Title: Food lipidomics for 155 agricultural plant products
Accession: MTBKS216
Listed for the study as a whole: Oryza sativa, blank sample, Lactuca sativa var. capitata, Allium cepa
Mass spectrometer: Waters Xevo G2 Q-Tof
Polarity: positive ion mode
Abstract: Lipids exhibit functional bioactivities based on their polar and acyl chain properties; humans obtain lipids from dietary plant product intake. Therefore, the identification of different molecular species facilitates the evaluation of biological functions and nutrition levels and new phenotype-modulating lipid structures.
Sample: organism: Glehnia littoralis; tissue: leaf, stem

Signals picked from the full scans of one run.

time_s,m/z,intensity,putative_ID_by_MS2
329,872.6301,4.4e3,
329,752.6139,2.3e3,
333,524.4424,9.3e3,
333,852.6652,2.5e3,
334,893.5331,8.5e4,
334,533.4529,5.9e4,
334,800.6114,3.5e4,PE 40:2; C45H86NO8P [M+H]+
334,638.5664,2.3e4,DG 36:2; C39H72O5 [M+NH4]+
334,892.5244,1.2e4,
334,871.5623,6.9e3,
334,189.0932,3.2e3,
336,973.8023,2.3e3,
338,640.6168,3.6e3,
338,670.6304,3.4e3,
338,603.5325,2.6e3,
338,593.5940,3.6e3,
338,502.4615,2.7e3,
340,854.6795,1.7e4,
340,1026.8363,2.4e3,
341,682.6306,2.2e4,
341,652.6204,1.3e4,
341,1026.8511,3.1e3,
341,915.5645,2.2e3,
343,978.7478,5.0e3,
343,1002.7516,4.3e3,
345,1026.7619,3.4e3,
345,800.6350,2.9e3,
345,770.6393,2.6e3,
345,942.7373,2.5e3,
346,872.7134,4.9e3,
347,842.6617,1.3e4,PC 40:2; C48H92NO8P [M+H]+
347,784.6573,4.7e3,
349,814.6276,3.6e4,PE 41:2; C46H88NO8P [M+H]+
349,1046.7845,2.7e3,
351,854.6826,3.5e4,C53H92NO7+
351,547.4705,5.4e3,
352,654.6366,6.1e3,
352,1052.7792,3.1e3,
353,684.6461,9.1e3,
353,638.5865,3.8e3,
354,517.2937,1.2e4,
354,758.2199,2.7e3,
355,839.6641,4.0e3,
357,798.6345,5.2e4,
357,666.6357,2.5e4,
357,696.6450,5.8e3,
357,840.6708,5.0e3,
357,889.5095,3.0e3,
357,763.5999,2.2e3,
358,856.6948,1.2e5,C53H94NO7+
358,1002.7583,3.4e3,
358,861.6618,3.0e3,
360,818.6839,6.2e3,
360,912.7081,4.1e3,
360,1027.8418,2.4e3,
362,765.6193,1.4e4,
362,823.6660,9.5e3,
362,979.7509,2.2e3,
364,747.6036,5.6e4,
364,830.6793,5.2e4,
364,828.6436,4.1e4,PE 42:2; C47H90NO8P [M+H]+
364,824.6758,8.7e3,
364,764.6297,6.7e3,
364,395.3671,4.5e3,
364,151.0765,2.4e3,
364,796.6581,2.3e3,
366,648.6051,1.7e5,
366,561.4860,2.5e4,
366,613.5693,2.4e4,
366,630.5947,2.3e4,
366,784.6520,1.9e4,
366,739.4771,1.2e4,
366,191.1800,3.5e3,
366,189.1618,3.2e3,
366,203.1800,2.8e3,
368,871.5692,4.3e5,
368,737.4776,1.0e4,
368,844.6902,5.1e3,
368,229.1227,3.2e3,
368,217.1962,3.1e3,
368,149.1332,2.7e3,
368,743.5771,2.4e3,
368,163.1489,2.3e3,
368,463.4276,2.2e3,
371,832.6992,1.3e5,Sitoindoside I; C51H90O7 [M+NH4]+
371,397.3811,1.4e4,
371,401.2873,6.5e3,
371,569.4334,4.1e3,
371,797.6609,3.5e3,
371,568.4243,3.4e3,
373,782.6418,7.0e4,
373,1024.8333,5.5e3,
375,768.6623,2.1e4,C53H86NO2+
375,859.5343,3.4e3,
375,627.5467,3.1e3,
376,858.7131,1.2e4,
376,766.6430,6.5e3,
376,646.5903,6.3e3,
376,745.5900,2.3e3,
378,620.5746,1.8e4,
